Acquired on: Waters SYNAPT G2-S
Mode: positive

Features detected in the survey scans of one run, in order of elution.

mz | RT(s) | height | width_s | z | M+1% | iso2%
151.030 | 657 | 2.1e2 | 26 | - | - | -
236.128 | 657 | 2.0e2 | 8 | - | - | -
302.820 | 657 | 1.9e2 | 61 | - | - | -
119.049 | 657 | 1.9e2 | 16 | - | - | -
237.012 | 657 | 1.9e2 | 26 | - | - | -
258.898 | 657 | 1.8e2 | 10 | - | - | -
249.939 | 657 | 1.6e2 | 56 | - | - | -
297.085 | 657 | 1.6e2 | 12 | - | - | -
242.884 | 657 | 1.2e2 | 16 | - | - | -
399.066 | 657 | 1.1e2 | 7 | - | - | -
219.868 | 657 | 1.0e2 | 11 | - | - | -
117.959 | 659 | 2.2e2 | 26 | - | - | -
121.065 | 659 | 2.1e2 | 18 | - | - | -
156.077 | 659 | 1.2e2 | 17 | - | - | -
114.948 | 659 | 1.2e2 | 10 | - | - | -
999.782 | 659 | 9.1e1 | 6 | - | - | -
142.966 | 660 | 2.0e2 | 12 | - | - | -
149.014 | 660 | 1.3e2 | 10 | - | - | -
195.001 | 660 | 1.2e2 | 11 | - | - | -
384.040 | 660 | 1.1e2 | 8 | - | - | -
215.010 | 660 | 1.1e2 | 7 | - | - | -
204.019 | 660 | 1.0e2 | 9 | - | - | -
153.004 | 661 | 2.0e2 | 26 | - | - | -
208.912 | 661 | 1.8e2 | 9 | - | - | -
167.020 | 661 | 1.6e2 | 27 | - | - | -
266.912 | 661 | 1.5e2 | 11 | - | - | -
292.885 | 661 | 1.4e2 | 9 | - | - | -
334.873 | 661 | 1.4e2 | 14 | - | - | -
187.982 | 661 | 1.3e2 | 12 | - | - | -
132.003 | 661 | 1.2e2 | 29 | - | - | -
175.129 | 661 | 1.2e2 | 13 | - | - | -
176.980 | 661 | 1.1e2 | 13 | - | - | -
276.873 | 661 | 1.0e2 | 8 | - | - | -
256.889 | 661 | 9.7e1 | 17 | - | - | -
170.980 | 663 | 2.3e2 | 8 | - | - | -
236.028 | 663 | 2.1e2 | 20 | - | - | -
206.117 | 663 | 1.9e2 | 19 | - | - | -
280.035 | 663 | 1.5e2 | 18 | - | - | -
144.995 | 663 | 1.3e2 | 7 | - | - | -
305.899 | 663 | 1.3e2 | 16 | - | - | -
140.994 | 663 | 1.3e2 | 13 | - | - | -
235.169 | 664 | 1.5e2 | 32 | - | - | -
213.162 | 664 | 1.2e2 | 10 | - | - | -
173.000 | 665 | 1.7e2 | 68 | - | - | -
260.890 | 665 | 1.1e2 | 7 | - | - | -
220.865 | 665 | 1.0e2 | 6 | - | - | -
210.952 | 666 | 1.6e2 | 9 | - | - | -
238.060 | 666 | 1.5e2 | 10 | - | - | -
205.015 | 666 | 1.5e2 | 7 | - | - | -
189.945 | 666 | 1.4e2 | 22 | - | - | -
159.944 | 666 | 1.3e2 | 17 | - | - | -
189.938 | 666 | 1.3e2 | 14 | - | - | -
414.268 | 666 | 1.2e2 | 13 | - | - | -
314.904 | 666 | 9.4e1 | 9 | - | - | -
171.099 | 666 | 8.8e1 | 6 | - | - | -
235.048 | 666 | 8.7e1 | 7 | - | - | -
215.977 | 667 | 2.3e2 | 18 | - | - | -
149.953 | 667 | 1.7e2 | 63 | - | - | -
254.856 | 667 | 1.7e2 | 18 | - | - | -
190.996 | 667 | 1.6e2 | 18 | - | - | -
282.882 | 667 | 1.6e2 | 52 | - | - | -
138.972 | 667 | 1.6e2 | 30 | - | - | -
160.972 | 667 | 1.3e2 | 39 | - | - | -
203.003 | 667 | 1.0e2 | 7 | - | - | -
229.893 | 668 | 2.2e2 | 44 | - | - | -
259.872 | 668 | 1.7e2 | 17 | - | - | -
221.033 | 668 | 1.6e2 | 17 | - | - | -
153.958 | 668 | 1.6e2 | 13 | - | - | -
133.974 | 668 | 1.4e2 | 10 | - | - | -
207.032 | 668 | 1.4e2 | 27 | - | - | -
252.156 | 668 | 1.1e2 | 10 | - | - | -
201.073 | 668 | 1.1e2 | 12 | - | - | -
180.948 | 668 | 9.8e1 | 9 | - | - | -
228.894 | 668 | 9.7e1 | 7 | - | - | -
146.996 | 668 | 9.5e1 | 15 | - | - | -
107.950 | 668 | 8.8e1 | 8 | - | - | -
114.091 | 669 | 2.3e2 | 27 | - | - | -
249.909 | 669 | 1.2e2 | 15 | - | - | -
198.984 | 669 | 1.1e2 | 20 | - | - | -
290.893 | 669 | 9.5e1 | 10 | - | - | -
132.958 | 670 | 1.4e2 | 32 | - | - | -
297.083 | 670 | 1.4e2 | 7 | - | - | -
133.927 | 672 | 1.8e2 | 25 | - | - | -
293.108 | 672 | 1.6e2 | 6 | - | - | -
290.888 | 672 | 1.6e2 | 28 | - | - | -
231.084 | 672 | 1.5e2 | 13 | - | - | -
240.886 | 672 | 1.3e2 | 17 | - | - | -
199.094 | 672 | 1.3e2 | 17 | - | - | -
172.988 | 672 | 1.2e2 | 68 | - | - | -
319.867 | 672 | 1.1e2 | 11 | - | - | -
276.896 | 672 | 1.1e2 | 19 | - | - | -
125.107 | 673 | 2.2e2 | 38 | - | - | -
120.011 | 673 | 2.2e2 | 14 | - | - | -
157.974 | 673 | 2.1e2 | 9 | - | - | -
182.986 | 673 | 1.9e2 | 57 | - | - | -
171.978 | 673 | 1.5e2 | 9 | - | - | -
292.072 | 673 | 1.5e2 | 45 | - | - | -
289.097 | 673 | 1.4e2 | 12 | - | - | -
172.954 | 673 | 1.4e2 | 23 | - | - | -
266.908 | 673 | 1.4e2 | 9 | - | - | -
114.957 | 673 | 1.3e2 | 8 | - | - | -
193.131 | 673 | 1.3e2 | 9 | - | - | -
336.874 | 673 | 1.1e2 | 11 | - | - | -
183.964 | 673 | 1.0e2 | 11 | - | - | -
277.861 | 673 | 1.0e2 | 11 | - | - | -
256.262 | 673 | 8.7e1 | 14 | - | - | -
220.868 | 673 | 7.5e1 | 5 | - | - | -
170.975 | 674 | 2.0e2 | 10 | - | - | -
289.125 | 674 | 1.6e2 | 33 | - | - | -
314.855 | 674 | 1.6e2 | 14 | - | - | -
176.983 | 674 | 1.5e2 | 13 | - | - | -
149.060 | 674 | 1.3e2 | 19 | - | - | -
329.282 | 674 | 1.2e2 | 17 | - | - | -
242.010 | 674 | 1.1e2 | 16 | - | - | -
169.089 | 676 | 1.3e2 | 11 | - | - | -
171.991 | 676 | 1.1e2 | 12 | - | - | -
285.891 | 677 | 1.7e2 | 9 | - | - | -
219.109 | 677 | 1.6e2 | 25 | - | - | -
208.944 | 677 | 1.6e2 | 57 | - | - | -
254.869 | 677 | 1.5e2 | 20 | - | - | -
214.012 | 677 | 1.3e2 | 9 | - | - | -
185.893 | 677 | 1.2e2 | 12 | - | - | -
162.993 | 677 | 1.1e2 | 12 | - | - | -
295.894 | 677 | 1.0e2 | 11 | - | - | -
117.070 | 677 | 8.6e1 | 7 | - | - | -
220.936 | 678 | 1.6e2 | 46 | - | - | -
155.154 | 678 | 1.4e2 | 18 | - | - | -
125.002 | 678 | 1.3e2 | 7 | - | - | -
141.936 | 678 | 1.2e2 | 25 | - | - | -
232.926 | 678 | 1.1e2 | 14 | - | - | -
172.096 | 678 | 7.9e1 | 9 | - | - | -
258.895 | 679 | 2.1e2 | 21 | - | - | -
193.142 | 679 | 1.6e2 | 13 | - | - | -
298.881 | 679 | 1.6e2 | 19 | - | - | -
181.073 | 679 | 1.3e2 | 7 | - | - | -
237.946 | 679 | 1.2e2 | 34 | - | - | -
196.002 | 679 | 1.1e2 | 22 | - | - | -
120.081 | 679 | 1.0e2 | 11 | - | - | -
213.108 | 679 | 9.2e1 | 14 | - | - | -
391.280 | 680 | 1.4e2 | 20 | - | - | -
220.113 | 680 | 1.2e2 | 7 | - | - | -
270.917 | 681 | 1.9e2 | 47 | - | - | -
272.875 | 681 | 1.9e2 | 8 | - | - | -
259.869 | 681 | 1.7e2 | 40 | - | - | -
153.997 | 681 | 1.5e2 | 81 | - | - | -
177.956 | 681 | 1.2e2 | 19 | - | - | -
214.931 | 681 | 1.1e2 | 12 | - | - | -
160.917 | 681 | 9.9e1 | 19 | - | - | -
159.946 | 681 | 7.7e1 | 8 | - | - | -
319.860 | 682 | 1.3e2 | 13 | - | - | -
241.068 | 682 | 1.2e2 | 8 | - | - | -
115.979 | 682 | 1.1e2 | 43 | - | - | -
100.076 | 684 | 2.1e2 | 37 | - | - | -
259.963 | 684 | 1.8e2 | 67 | - | - | -
267.951 | 684 | 1.8e2 | 10 | - | - | -
262.861 | 684 | 1.7e2 | 34 | - | - | -
156.982 | 684 | 1.7e2 | 14 | - | - | -
187.094 | 684 | 1.6e2 | 36 | - | - | -
210.168 | 684 | 1.4e2 | 15 | - | - | -
189.021 | 684 | 1.3e2 | 41 | - | - | -
178.992 | 684 | 1.1e2 | 7 | - | - | -
154.965 | 684 | 9.0e1 | 10 | - | - | -
148.018 | 685 | 1.8e2 | 73 | - | - | -
114.957 | 685 | 1.5e2 | 9 | - | - | -
252.158 | 685 | 1.4e2 | 33 | - | - | -
193.906 | 685 | 1.3e2 | 14 | - | - | -
261.130 | 685 | 1.2e2 | 17 | - | - | -
108.959 | 686 | 2.1e2 | 35 | - | - | -
313.905 | 686 | 1.9e2 | 66 | - | - | -
260.891 | 686 | 8.8e1 | 8 | - | - | -
145.098 | 687 | 1.6e2 | 7 | - | - | -
213.161 | 687 | 1.6e2 | 12 | - | - | -
133.098 | 687 | 1.3e2 | 7 | - | - | -
175.131 | 687 | 1.2e2 | 33 | - | - | -
146.974 | 688 | 1.4e2 | 23 | - | - | -
220.905 | 688 | 1.3e2 | 20 | - | - | -
125.964 | 688 | 1.3e2 | 25 | - | - | -
172.153 | 688 | 1.2e2 | 15 | - | - | -
268.921 | 688 | 8.5e1 | 8 | - | - | -
171.978 | 688 | 7.9e1 | 12 | - | - | -
174.900 | 689 | 1.9e2 | 19 | - | - | -
212.016 | 689 | 1.7e2 | 46 | - | - | -
143.040 | 689 | 1.6e2 | 15 | - | - | -
240.890 | 689 | 1.5e2 | 16 | - | - | -
208.914 | 689 | 1.4e2 | 17 | - | - | -
158.985 | 689 | 9.4e1 | 7 | - | - | -
186.965 | 690 | 1.6e2 | 34 | - | - | -
151.937 | 690 | 1.4e2 | 19 | - | - | -
254.889 | 690 | 1.2e2 | 21 | - | - | -
252.875 | 690 | 1.2e2 | 5 | - | - | -
144.081 | 690 | 1.2e2 | 18 | - | - | -
248.966 | 690 | 1.1e2 | 20 | - | - | -
143.980 | 690 | 1.1e2 | 27 | - | - | -
223.062 | 691 | 1.8e2 | 7 | - | - | -
121.065 | 691 | 1.4e2 | 18 | - | - | -
152.118 | 691 | 1.4e2 | 7 | - | - | -
266.150 | 691 | 1.2e2 | 24 | - | - | -
203.106 | 691 | 1.1e2 | 14 | - | - | -
220.060 | 691 | 1.1e2 | 15 | - | - | -
153.959 | 692 | 1.7e2 | 28 | - | - | -
